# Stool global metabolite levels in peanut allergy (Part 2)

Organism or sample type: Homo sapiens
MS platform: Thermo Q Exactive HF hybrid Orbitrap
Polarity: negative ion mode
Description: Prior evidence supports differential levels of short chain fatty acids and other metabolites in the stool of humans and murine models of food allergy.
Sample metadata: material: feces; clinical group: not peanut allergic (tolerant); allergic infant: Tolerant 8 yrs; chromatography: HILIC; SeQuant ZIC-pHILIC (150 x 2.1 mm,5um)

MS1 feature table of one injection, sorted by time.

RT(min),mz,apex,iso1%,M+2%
4.68,241.083,1.1e5,-,-
4.68,105.935,9.0e4,-,-
4.68,227.104,7.2e4,-,-
4.68,202.128,6.8e4,-,-
4.68,125.900,6.5e4,-,-
4.68,116.071,6.1e4,-,-
4.68,177.019,5.6e4,-,-
4.68,181.050,5.0e4,-,-
4.68,109.040,5.0e4,-,-
4.68,199.076,4.9e4,-,-
4.70,209.082,7.9e4,-,-
4.70,105.935,7.1e4,-,-
4.70,194.868,4.6e4,-,-
4.72,236.093,1.8e5,12,-
4.74,188.071,1.8e5,-,-
4.74,107.049,5.2e4,-,-
4.74,143.034,4.4e4,-,-
4.76,198.041,3.0e5,-,-
4.76,106.040,2.1e5,-,-
4.76,137.024,1.3e5,-,-
4.76,215.103,9.0e4,-,-
4.76,329.125,5.5e4,-,-
4.78,229.081,1.4e5,-,-
4.78,151.040,8.3e4,-,-
4.81,117.078,1.8e5,-,-
4.81,115.076,1.2e5,-,-
4.83,83.013,1.0e5,-,-
4.83,95.024,5.7e4,-,-
4.85,157.123,1.3e5,-,-
4.85,145.050,7.5e4,-,-
4.85,116.071,5.4e4,-,-
4.85,171.138,5.4e4,-,-
4.85,288.088,4.5e4,-,-
4.87,175.061,1.5e5,-,-
4.87,269.067,1.3e5,-,-
4.87,113.023,1.3e5,-,-
4.87,97.028,8.7e4,-,-
4.87,315.145,6.7e4,-,-
4.87,123.901,5.6e4,-,-
4.87,519.333,5.0e4,-,-
4.87,107.035,4.7e4,-,-
4.87,227.092,4.5e4,-,-
4.89,101.023,1.6e5,-,-
4.89,115.076,1.5e5,-,-
4.89,170.082,1.3e5,-,-
4.89,363.109,9.9e4,-,-
4.89,130.086,9.6e4,-,-
4.89,111.019,6.9e4,-,-
4.89,90.970,6.1e4,-,-
4.89,154.087,5.6e4,-,-
4.92,161.081,1.9e5,-,-
4.92,165.027,9.8e4,-,-
4.92,131.034,8.7e4,-,-
4.92,115.039,8.5e4,-,-
4.95,230.140,1.3e5,-,-
4.95,126.032,1.1e5,-,-
4.95,348.166,8.1e4,-,-
4.95,231.087,7.1e4,-,-
4.95,216.033,5.9e4,-,-
4.95,126.055,5.4e4,-,-
4.95,144.045,4.9e4,-,-
4.95,176.038,4.9e4,-,-
4.95,269.093,4.8e4,-,-
4.95,209.018,4.7e4,-,-
4.97,161.045,1.6e5,-,-
4.97,113.024,6.8e4,-,-
4.97,300.135,6.4e4,-,-
4.97,252.087,6.1e4,-,-
4.97,215.092,6.1e4,-,-
4.97,207.066,5.7e4,-,-
4.97,176.038,5.6e4,-,-
4.97,266.103,5.2e4,-,-
4.97,141.055,4.8e4,-,-
4.99,130.087,7.7e4,-,-
4.99,216.087,7.6e4,-,-
4.99,207.066,5.0e4,-,-
4.99,429.140,4.8e4,-,-
5.01,85.028,1.7e5,-,-
5.01,175.061,1.6e5,-,-
5.01,135.045,1.0e5,-,-
5.01,244.112,8.8e4,-,-
5.01,165.028,7.9e4,-,-
5.01,150.084,7.7e4,-,-
5.01,174.023,7.0e4,-,-
5.01,257.067,6.2e4,-,-
5.01,343.212,5.8e4,-,-
5.01,134.036,5.5e4,-,-
5.01,270.048,5.4e4,-,-
5.01,301.177,5.2e4,-,-
5.01,279.135,4.7e4,-,-
5.01,325.093,4.5e4,-,-
5.01,218.049,4.4e4,-,-
5.04,131.071,1.5e5,-,-
5.04,101.024,1.2e5,-,-
5.04,86.852,1.1e5,-,-
5.04,131.034,9.1e4,-,-
5.04,185.045,8.5e4,-,-
5.04,114.935,8.0e4,-,-
5.04,231.087,7.2e4,-,-
5.04,201.113,5.5e4,-,-
5.04,93.000,4.5e4,-,-
5.06,125.060,3.1e5,-,-
5.06,271.082,1.9e5,9,-
5.06,229.144,1.6e5,-,-
5.06,219.087,1.4e5,-,-
5.06,133.050,1.2e5,-,-
5.06,261.088,1.1e5,-,-
5.06,244.118,8.6e4,-,-
5.06,127.039,6.6e4,-,-
5.06,223.108,6.0e4,-,-
5.06,239.056,5.9e4,-,-
5.06,253.130,5.7e4,-,-
5.06,183.066,5.5e4,-,-
5.06,181.050,5.4e4,-,-
5.06,259.083,5.0e4,-,-
5.06,126.031,4.9e4,-,-
5.06,375.177,4.7e4,-,-
5.06,213.124,4.7e4,-,-
5.06,239.092,4.4e4,-,-
5.08,146.027,1.2e5,-,-
5.08,94.029,8.1e4,-,-
5.08,281.139,6.6e4,-,-
5.08,243.123,5.6e4,-,-
5.08,193.099,5.3e4,-,-
5.08,271.155,5.1e4,-,-
5.08,243.030,4.8e4,-,-
5.08,330.110,4.6e4,-,-
5.10,220.061,1.1e5,-,-
5.10,371.076,4.8e4,-,-
5.12,196.069,2.1e5,-,-
5.12,131.070,1.2e5,-,-
5.12,145.050,1.0e5,-,-
5.12,181.062,8.9e4,-,-
5.12,83.024,8.7e4,-,-
5.12,109.040,7.3e4,-,-
5.12,92.024,6.6e4,-,-
5.12,131.034,6.5e4,-,-
5.12,255.098,6.1e4,-,-
5.12,219.077,5.2e4,-,-
5.12,179.045,5.0e4,-,-
5.12,170.045,5.0e4,-,-
5.14,213.076,1.2e5,-,-
5.14,88.062,9.6e4,-,-
5.14,145.049,9.1e4,-,-
5.14,171.029,7.8e4,-,-
5.14,121.065,7.0e4,-,-
5.14,114.055,6.7e4,-,-
5.14,134.037,6.1e4,-,-
5.14,190.017,5.5e4,-,-
5.14,193.003,5.3e4,-,-
5.14,90.027,5.2e4,-,-
5.16,138.055,3.0e5,-,-
5.16,186.022,2.8e5,-,-
5.16,487.237,2.5e5,32,-
5.16,196.061,1.4e5,-,-
5.16,197.045,1.0e5,-,-
5.16,165.017,9.4e4,-,-
5.16,302.172,8.7e4,-,-
5.16,188.092,8.4e4,-,-
5.16,126.016,7.7e4,-,-
5.16,150.097,7.6e4,-,-
5.16,153.066,7.6e4,-,-
5.16,247.155,7.1e4,-,-
5.16,169.050,6.6e4,-,-
5.16,91.039,6.6e4,-,-
5.16,211.061,6.3e4,-,-
5.16,482.287,6.2e4,-,-
5.16,272.125,5.3e4,-,-
5.19,166.054,1.9e5,-,-
5.19,133.050,1.5e5,-,-
5.19,115.076,1.3e5,-,-
5.19,331.118,1.3e5,-,-
5.19,291.144,1.2e5,-,-
5.19,235.072,1.0e5,-,-
5.19,203.056,9.7e4,-,-
5.19,133.086,8.1e4,-,-
5.19,253.130,6.8e4,-,-
5.19,183.077,6.7e4,-,-
5.19,243.087,6.4e4,-,-
5.19,335.098,6.2e4,-,-
5.19,126.055,5.7e4,-,-
5.19,153.018,5.6e4,-,-
5.19,233.603,5.4e4,-,-
5.19,103.998,5.2e4,-,-
5.19,187.108,4.6e4,-,-
5.22,231.135,2.6e5,-,-
5.22,253.083,1.9e5,-,-
5.22,146.028,1.1e5,-,-
5.22,115.039,9.9e4,-,-
5.22,347.114,9.6e4,-,-
5.22,183.077,8.9e4,-,-
5.22,199.170,8.4e4,-,-
5.22,119.049,6.9e4,-,-
5.22,210.077,5.5e4,-,-
5.22,269.139,4.5e4,-,-
5.24,131.071,2.2e5,-,-
5.24,129.055,2.0e5,-,-
5.24,90.970,1.7e5,-,-
5.24,434.138,1.6e5,24,-
5.24,94.029,1.3e5,-,-
5.24,165.093,1.2e5,-,-
5.24,96.969,7.4e4,-,-
5.24,153.066,6.9e4,-,-
5.24,233.103,6.5e4,-,-
5.24,193.098,5.7e4,-,-
5.24,148.062,5.4e4,-,-
5.24,239.104,5.4e4,-,-
5.24,157.050,5.2e4,-,-
5.24,86.867,5.2e4,-,-
5.24,249.088,4.8e4,-,-
5.24,245.114,4.8e4,-,-
5.24,315.109,4.4e4,-,-
5.27,130.087,1.0e5,-,-
5.27,201.076,5.4e4,-,-
5.27,229.119,4.9e4,-,-
5.29,157.061,1.4e5,-,-
5.29,345.098,7.5e4,-,-
5.29,169.770,5.9e4,-,-
5.29,123.027,5.1e4,-,-
5.31,71.013,1.4e5,-,-
5.31,517.317,1.1e5,-,-
5.31,116.071,7.8e4,-,-
5.31,114.055,7.2e4,-,-
5.31,89.050,5.4e4,-,-
5.31,287.150,4.9e4,-,-
5.31,285.098,4.4e4,-,-
5.34,219.087,8.5e4,-,-
5.34,109.040,8.1e4,-,-
5.34,172.611,6.6e4,-,-
5.34,126.038,5.2e4,-,-
5.34,419.135,5.2e4,-,-
5.34,143.034,5.1e4,-,-
5.34,188.056,4.8e4,-,-
5.36,121.065,1.2e5,-,-
5.36,87.015,1.1e5,-,-
5.36,243.135,1.1e5,-,-
5.36,258.155,9.6e4,-,-
5.36,169.771,8.4e4,-,-
5.36,228.033,8.1e4,-,-
5.36,185.056,7.9e4,-,-
5.36,273.098,7.6e4,-,-
5.36,210.077,6.3e4,-,-
5.36,92.020,5.9e4,-,-
5.36,201.113,5.8e4,-,-
5.36,253.072,5.7e4,-,-
5.36,90.970,5.4e4,-,-
5.36,243.123,5.2e4,-,-
5.36,301.165,5.2e4,-,-
5.36,122.048,5.0e4,-,-
5.36,230.103,4.8e4,-,-
5.36,169.098,4.7e4,-,-
5.38,296.114,2.6e5,15,-
5.38,133.991,2.3e5,-,-
5.38,187.061,1.1e5,-,-
5.38,163.040,8.1e4,-,-
5.38,171.138,7.8e4,-,-
5.38,212.056,6.5e4,-,-
5.38,186.076,6.2e4,-,-
5.38,319.130,5.9e4,-,-
5.38,163.039,5.9e4,-,-
5.38,88.039,5.7e4,-,-
5.38,153.019,5.5e4,-,-
5.38,232.138,5.4e4,-,-
5.38,247.082,4.8e4,-,-
5.38,167.034,4.7e4,-,-
5.40,345.228,2.3e5,26,-
5.40,153.030,1.9e5,-,-
5.40,138.019,1.5e5,-,-
5.40,369.177,1.4e5,-,-
5.40,165.016,1.3e5,-,-
5.40,157.061,1.3e5,-,-
5.40,333.134,1.0e5,-,-
5.40,298.133,9.6e4,-,-
5.40,145.050,9.3e4,-,-
5.40,119.050,7.8e4,-,-
5.40,189.076,7.6e4,-,-
5.40,224.056,6.9e4,-,-
5.40,86.852,6.1e4,-,-
5.40,88.039,5.8e4,-,-
5.40,367.162,5.3e4,-,-
5.40,297.109,5.1e4,-,-
5.40,164.035,5.0e4,-,-
5.40,171.065,4.9e4,-,-
5.40,166.050,4.6e4,-,-
5.43,100.985,3.1e5,-,-
5.43,289.093,1.5e5,-,-
5.43,123.027,1.1e5,-,-
5.43,251.077,8.3e4,-,-
5.43,275.104,7.5e4,-,-
5.43,229.083,7.3e4,-,-
5.43,135.044,7.0e4,-,-
5.43,289.166,6.6e4,-,-
5.43,154.014,6.4e4,-,-
5.43,214.108,5.9e4,-,-
5.43,121.999,5.6e4,-,-
5.43,185.067,5.5e4,-,-
5.43,166.047,5.2e4,-,-
5.43,261.098,4.9e4,-,-
5.45,167.034,9.5e4,-,-
5.45,224.104,8.0e4,-,-
5.45,367.212,5.4e4,-,-
5.45,103.998,4.5e4,-,-
5.47,227.067,7.0e4,-,-
5.47,175.024,6.3e4,-,-
5.49,197.068,2.5e5,-,-
5.49,144.975,1.8e5,-,-
5.49,144.066,1.1e5,-,-
5.49,126.952,9.4e4,-,-
5.49,515.235,7.8e4,24,-
5.49,133.086,6.8e4,-,-
5.49,185.068,6.3e4,-,-
5.49,171.102,5.5e4,-,-
5.49,166.050,5.0e4,-,-
5.49,123.901,5.0e4,-,-
5.49,255.160,4.7e4,-,-
5.49,91.039,4.5e4,-,-
5.52,156.066,3.1e5,-,-
5.52,117.055,2.0e5,-,-
5.52,172.061,9.2e4,-,-
5.52,217.108,5.9e4,-,-
5.52,116.050,5.1e4,-,-
5.52,146.061,5.0e4,-,-
5.52,203.128,4.7e4,-,-
5.52,298.635,4.7e4,-,-
5.55,87.030,2.4e5,-,-
5.55,246.134,1.0e5,-,-
5.55,114.936,6.0e4,-,-
5.55,145.014,5.3e4,-,-
5.57,209.081,8.3e4,-,-
5.57,227.202,5.8e4,-,-
5.57,143.034,5.2e4,-,-
5.57,143.076,4.8e4,-,-
5.57,138.055,4.5e4,-,-
5.60,174.077,1.2e5,-,-
5.60,167.035,8.0e4,-,-
5.60,124.040,5.7e4,-,-
5.62,167.021,2.2e5,-,-
5.62,191.054,1.8e5,-,-
5.62,106.040,1.6e5,-,-
5.62,258.048,1.1e5,-,-
5.62,116.050,7.3e4,-,-
5.64,263.092,8.6e4,-,-
5.66,162.048,1.0e5,-,-
5.66,143.045,8.2e4,-,-
5.66,213.088,5.2e4,-,-
5.66,184.109,5.0e4,-,-
5.66,232.119,4.9e4,-,-
5.69,168.013,2.5e5,-,-
5.69,143.107,2.2e5,-,-
5.69,106.040,1.9e5,-,-
5.69,121.029,1.6e5,-,-
5.69,133.086,6.4e4,-,-
5.69,243.123,6.0e4,-,-
5.69,212.056,4.5e4,-,-
5.71,255.089,2.8e5,15,-
5.71,391.112,2.6e5,-,-
5.71,135.045,8.5e4,-,-
5.71,126.016,7.7e4,-,-
5.71,153.066,7.5e4,-,-
5.71,171.139,7.4e4,-,-
5.71,277.119,5.0e4,-,-
5.71,249.088,4.5e4,-,-
5.74,115.076,1.7e5,-,-
5.74,164.986,1.5e5,-,-
5.74,126.996,1.1e5,-,-
5.74,114.569,5.9e4,-,-
5.74,183.029,5.8e4,-,-
5.74,257.103,5.7e4,-,-
5.74,114.935,5.5e4,-,-
5.74,126.055,5.5e4,-,-
5.74,285.055,4.7e4,-,-
5.76,124.040,8.4e4,-,-
5.76,110.742,6.6e4,-,-
5.76,381.192,6.0e4,-,-
5.76,167.046,6.0e4,-,-
5.76,116.071,5.9e4,-,-
5.76,284.268,4.7e4,-,-
5.76,96.969,4.5e4,-,-
5.76,95.979,4.4e4,-,-
5.78,225.088,3.0e5,11,-
5.78,112.016,2.5e5,-,-
5.78,114.055,8.9e4,-,-
5.78,220.065,7.5e4,-,-
5.78,429.155,5.5e4,-,-
5.78,123.901,5.3e4,-,-
5.78,254.103,5.3e4,-,-
5.78,127.039,4.9e4,-,-
5.78,107.049,4.7e4,-,-
5.81,151.012,2.4e5,-,-
5.81,213.062,2.3e5,-,-
5.81,214.072,1.3e5,-,-
5.81,168.066,1.3e5,-,-
5.81,129.055,9.9e4,-,-
5.81,153.019,9.7e4,-,-
5.81,156.066,6.6e4,-,-
5.81,179.092,6.3e4,-,-
5.81,119.070,5.3e4,-,-
5.81,241.083,4.6e4,-,-
5.81,103.998,4.5e4,-,-
5.83,164.986,1.5e5,-,-
